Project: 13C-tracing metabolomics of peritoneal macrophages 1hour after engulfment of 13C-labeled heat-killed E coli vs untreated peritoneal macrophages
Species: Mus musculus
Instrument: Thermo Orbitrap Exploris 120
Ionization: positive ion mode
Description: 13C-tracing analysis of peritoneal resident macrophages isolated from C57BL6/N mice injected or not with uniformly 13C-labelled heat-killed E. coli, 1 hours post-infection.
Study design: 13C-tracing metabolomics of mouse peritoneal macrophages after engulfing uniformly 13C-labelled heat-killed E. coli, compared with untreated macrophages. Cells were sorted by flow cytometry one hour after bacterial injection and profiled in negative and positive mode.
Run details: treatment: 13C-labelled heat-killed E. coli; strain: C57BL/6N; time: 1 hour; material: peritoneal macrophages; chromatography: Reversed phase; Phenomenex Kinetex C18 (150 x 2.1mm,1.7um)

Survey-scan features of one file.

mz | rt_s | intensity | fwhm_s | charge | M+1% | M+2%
78.999 | 225 | 6.9e5 | 1 | - | - | -
91.028 | 225 | 6.7e5 | 3 | - | - | -
401.268 | 225 | 6.3e5 | 4 | - | - | -
234.459 | 225 | 6.1e5 | 3 | - | - | -
481.723 | 225 | 6.1e5 | 3 | - | - | -
157.006 | 225 | 5.4e5 | 3 | - | - | -
443.756 | 225 | 5.1e5 | 3 | - | - | -
427.298 | 225 | 4.7e5 | 5 | - | - | -
206.014 | 225 | 4.4e5 | 2 | - | - | -
413.780 | 225 | 4.2e5 | 5 | - | - | -
213.448 | 225 | 4.1e5 | 2 | - | - | -
455.827 | 225 | 4.0e5 | 2 | - | - | -
119.536 | 225 | 3.9e5 | 3 | - | - | -
433.308 | 225 | 3.5e5 | 4 | - | - | -
69.495 | 225 | 3.0e5 | 4 | - | - | -
261.465 | 225 | 2.7e5 | 6 | - | - | -
184.485 | 226 | 1.2e6 | 3 | - | - | -
117.530 | 226 | 9.0e5 | 5 | - | - | -
175.492 | 226 | 7.9e5 | 2 | - | - | -
227.944 | 226 | 4.6e5 | 4 | - | - | -
123.049 | 226 | 3.9e5 | 2 | - | - | -
225.015 | 226 | 3.6e5 | 1 | - | - | -
112.528 | 226 | 1.0e6 | 7 | - | - | -
108.023 | 226 | 8.9e5 | 1 | - | - | -
411.740 | 226 | 8.4e5 | 3 | 2 | 50 | -
203.081 | 226 | 7.6e5 | 2 | - | - | -
407.346 | 226 | 6.1e5 | 5 | - | - | -
113.518 | 226 | 5.1e5 | 3 | - | - | -
155.974 | 226 | 4.1e5 | 7 | - | - | -
408.272 | 226 | 3.9e5 | 2 | - | - | -
341.924 | 226 | 3.1e5 | 4 | - | - | -
508.376 | 226 | 2.6e5 | 2 | - | - | -
178.991 | 226 | 1.6e6 | 3 | - | - | -
213.946 | 226 | 1.0e6 | 3 | - | - | -
428.269 | 226 | 9.1e5 | 4 | - | - | -
385.748 | 226 | 9.1e5 | 4 | - | - | -
400.748 | 226 | 7.1e5 | 4 | - | - | -
470.238 | 226 | 7.1e5 | 2 | - | - | -
184.989 | 226 | 6.0e5 | 6 | - | - | -
254.148 | 226 | 5.5e5 | 5 | - | - | -
420.290 | 226 | 5.4e5 | 4 | - | - | -
272.914 | 226 | 5.4e5 | 3 | - | - | -
442.312 | 226 | 5.1e5 | 3 | - | - | -
104.030 | 226 | 4.1e5 | 1 | - | - | -
115.979 | 226 | 4.1e5 | 4 | - | - | -
131.023 | 226 | 3.7e5 | 4 | - | - | -
201.991 | 226 | 3.1e5 | 10 | - | - | -
191.001 | 227 | 6.4e5 | 4 | - | - | -
105.016 | 227 | 5.3e5 | 5 | - | - | -
67.996 | 227 | 4.9e5 | 5 | - | - | -
193.504 | 227 | 4.7e5 | 2 | - | - | -
168.999 | 227 | 4.4e5 | 4 | - | - | -
415.743 | 227 | 3.9e5 | 3 | - | - | -
161.494 | 227 | 3.8e5 | 4 | - | - | -
132.975 | 227 | 3.1e5 | 5 | - | - | -
281.651 | 227 | 6.7e5 | 3 | - | - | -
137.038 | 227 | 5.9e5 | 2 | - | - | -
150.996 | 227 | 4.4e5 | 5 | - | - | -
143.963 | 227 | 2.2e5 | 2 | - | - | -
156.994 | 227 | 2.2e5 | 7 | - | - | -
157.988 | 227 | 2.4e5 | 4 | - | - | -
107.020 | 227 | 8.0e5 | 5 | - | - | -
125.530 | 227 | 6.0e5 | 6 | - | - | -
125.964 | 227 | 5.5e5 | 3 | - | - | -
398.340 | 227 | 2.6e5 | 2 | - | - | -
247.468 | 228 | 4.2e5 | 3 | - | - | -
84.081 | 228 | 2.3e5 | 3 | - | - | -
154.994 | 228 | 6.5e5 | 8 | - | - | -
433.819 | 228 | 3.1e5 | 5 | - | - | -
249.939 | 228 | 2.5e5 | 7 | - | - | -
77.500 | 228 | 2.1e5 | 5 | - | - | -
277.860 | 228 | 3.9e5 | 4 | - | - | -
213.983 | 228 | 3.3e5 | 4 | - | - | -
364.798 | 228 | 3.2e5 | 3 | - | - | -
161.995 | 228 | 2.9e5 | 3 | - | - | -
225.015 | 228 | 2.2e5 | 3 | - | - | -
115.964 | 228 | 1.2e6 | 2 | - | - | -
486.961 | 228 | 8.4e5 | 4 | - | - | -
83.061 | 228 | 5.6e5 | 4 | - | - | -
91.007 | 228 | 2.6e5 | 5 | - | - | -
336.803 | 228 | 2.1e5 | 9 | - | - | -
318.887 | 229 | 1.1e6 | 5 | - | - | -
174.953 | 229 | 9.3e5 | 3 | - | - | -
199.975 | 229 | 5.2e5 | 3 | - | - | -
442.971 | 229 | 3.3e5 | 2 | - | - | -
129.524 | 229 | 2.7e5 | 2 | - | - | -
328.909 | 229 | 2.4e5 | 4 | - | - | -
153.998 | 229 | 2.0e5 | 6 | - | - | -
346.009 | 229 | 1.4e6 | 3 | - | - | -
481.982 | 229 | 1.2e6 | 4 | 1 | 16 | -
163.491 | 229 | 3.6e5 | 4 | - | - | -
99.015 | 229 | 3.4e5 | 4 | - | - | -
499.993 | 229 | 2.9e5 | 4 | - | - | -
96.515 | 229 | 2.7e5 | 4 | - | - | -
182.974 | 229 | 2.4e5 | 3 | - | - | -
295.871 | 229 | 2.3e5 | 10 | - | - | -
185.997 | 229 | 2.2e5 | 2 | - | - | -
400.845 | 229 | 1.9e5 | 4 | - | - | -
290.913 | 229 | 1.5e5 | 2 | - | - | -
105.520 | 229 | 4.9e5 | 6 | - | - | -
282.911 | 229 | 3.1e5 | 3 | - | - | -
320.884 | 229 | 3.0e5 | 5 | - | - | -
297.243 | 229 | 2.2e5 | 2 | - | - | -
154.997 | 229 | 2.0e5 | 2 | - | - | -
269.211 | 229 | 2.0e5 | 2 | - | - | -
289.893 | 230 | 3.0e5 | 3 | - | - | -
275.960 | 230 | 1.8e5 | 3 | - | - | -
311.134 | 230 | 2.4e5 | 4 | - | - | -
140.951 | 230 | 2.1e5 | 4 | - | - | -
87.506 | 230 | 1.9e5 | 2 | - | - | -
247.943 | 230 | 4.7e5 | 13 | - | - | -
72.937 | 230 | 4.4e5 | 7 | - | - | -
396.903 | 230 | 3.7e5 | 7 | - | - | -
272.914 | 230 | 2.7e5 | 5 | - | - | -
154.979 | 230 | 2.6e5 | 2 | - | - | -
307.900 | 230 | 1.8e5 | 5 | - | - | -
329.919 | 230 | 9.2e5 | 6 | - | - | -
161.970 | 230 | 3.1e5 | 7 | - | - | -
287.894 | 230 | 2.3e5 | 3 | - | - | -
277.905 | 230 | 2.0e5 | 4 | - | - | -
70.013 | 231 | 3.1e5 | 4 | - | - | -
289.927 | 231 | 1.4e5 | 4 | - | - | -
119.029 | 231 | 9.4e5 | 5 | - | - | -
77.001 | 231 | 4.4e5 | 4 | - | - | -
119.528 | 231 | 3.4e5 | 4 | - | - | -
89.003 | 231 | 2.8e5 | 2 | - | - | -
357.823 | 231 | 2.7e5 | 4 | - | - | -
83.038 | 231 | 1.7e5 | 2 | - | - | -
259.894 | 231 | 3.4e5 | 6 | - | - | -
117.025 | 231 | 2.6e5 | 4 | - | - | -
345.931 | 231 | 2.1e5 | 9 | - | - | -
199.029 | 231 | 3.0e5 | 12 | - | - | -
138.480 | 231 | 2.7e5 | 5 | - | - | -
313.929 | 231 | 1.9e5 | 1 | - | - | -
252.400 | 231 | 1.5e5 | 1 | - | - | -
118.030 | 232 | 2.4e5 | 6 | - | - | -
289.893 | 232 | 2.1e5 | 6 | - | - | -
84.081 | 232 | 1.7e5 | 4 | - | - | -
110.038 | 232 | 1.2e5 | 2 | - | - | -
154.986 | 232 | 5.1e5 | 4 | - | - | -
69.994 | 232 | 2.4e5 | 6 | - | - | -
275.938 | 232 | 1.9e5 | 1 | - | - | -
189.489 | 232 | 1.4e5 | 4 | - | - | -
354.769 | 232 | 8.8e4 | 2 | - | - | -
133.975 | 232 | 3.7e5 | 1 | - | - | -
69.495 | 232 | 3.1e5 | 2 | - | - | -
206.020 | 232 | 2.8e5 | 2 | - | - | -
154.486 | 232 | 2.6e5 | 3 | - | - | -
101.011 | 232 | 2.5e5 | 3 | - | - | -
171.149 | 232 | 2.3e5 | 6 | - | - | -
99.015 | 232 | 1.7e5 | 2 | - | - | -
407.825 | 232 | 1.3e5 | 1 | - | - | -
230.962 | 232 | 1.8e5 | 8 | - | - | -
115.968 | 232 | 1.6e5 | 2 | - | - | -
426.218 | 232 | 1.4e5 | 3 | - | - | -
182.991 | 233 | 5.1e5 | 1 | - | - | -
312.943 | 233 | 2.5e5 | 3 | - | - | -
125.536 | 233 | 2.3e5 | 2 | - | - | -
182.962 | 233 | 2.0e5 | 6 | - | - | -
193.989 | 233 | 2.0e5 | 6 | - | - | -
154.995 | 233 | 5.0e5 | 7 | - | - | -
143.959 | 233 | 4.0e5 | 3 | - | - | -
275.960 | 233 | 2.2e5 | 4 | - | - | -
150.014 | 233 | 1.8e5 | 2 | - | - | -
91.008 | 233 | 1.8e5 | 2 | - | - | -
170.961 | 233 | 1.8e5 | 2 | - | - | -
130.978 | 233 | 1.4e5 | 4 | - | - | -
110.014 | 233 | 6.5e5 | 2 | - | - | -
176.013 | 233 | 3.5e5 | 20 | - | - | -
72.937 | 233 | 3.1e5 | 3 | - | - | -
113.518 | 233 | 2.6e5 | 4 | - | - | -
306.903 | 233 | 2.5e5 | 5 | - | - | -
157.988 | 233 | 2.0e5 | 5 | - | - | -
143.981 | 233 | 1.8e5 | 2 | - | - | -
119.516 | 233 | 1.4e5 | 4 | - | - | -
107.020 | 234 | 5.7e5 | 10 | - | - | -
97.969 | 234 | 4.6e5 | 2 | - | - | -
385.347 | 234 | 1.8e5 | 7 | - | - | -
224.992 | 234 | 1.5e5 | 5 | - | - | -
332.911 | 234 | 1.3e5 | 2 | - | - | -
119.514 | 234 | 3.8e5 | 2 | - | - | -
132.978 | 234 | 3.0e5 | 4 | - | - | -
82.022 | 234 | 1.3e5 | 4 | - | - | -
130.978 | 234 | 1.3e5 | 8 | - | - | -
69.495 | 234 | 2.7e5 | 2 | - | - | -
133.530 | 234 | 2.4e5 | 4 | - | - | -
97.969 | 234 | 3.8e5 | 6 | - | - | -
83.038 | 234 | 2.2e5 | 2 | - | - | -
133.975 | 234 | 2.0e5 | 1 | - | - | -
114.022 | 234 | 2.0e5 | 3 | - | - | -
481.725 | 234 | 1.7e5 | 4 | - | - | -
119.523 | 234 | 1.5e5 | 3 | - | - | -
158.003 | 235 | 1.3e6 | 25 | - | - | -
132.975 | 235 | 2.6e5 | 11 | - | - | -
89.003 | 235 | 2.6e5 | 4 | - | - | -
277.905 | 235 | 1.8e5 | 4 | - | - | -
132.004 | 235 | 1.8e5 | 5 | - | - | -
130.522 | 235 | 9.1e5 | 6 | - | - | -
91.008 | 235 | 2.3e5 | 4 | - | - | -
213.983 | 235 | 2.2e5 | 5 | - | - | -
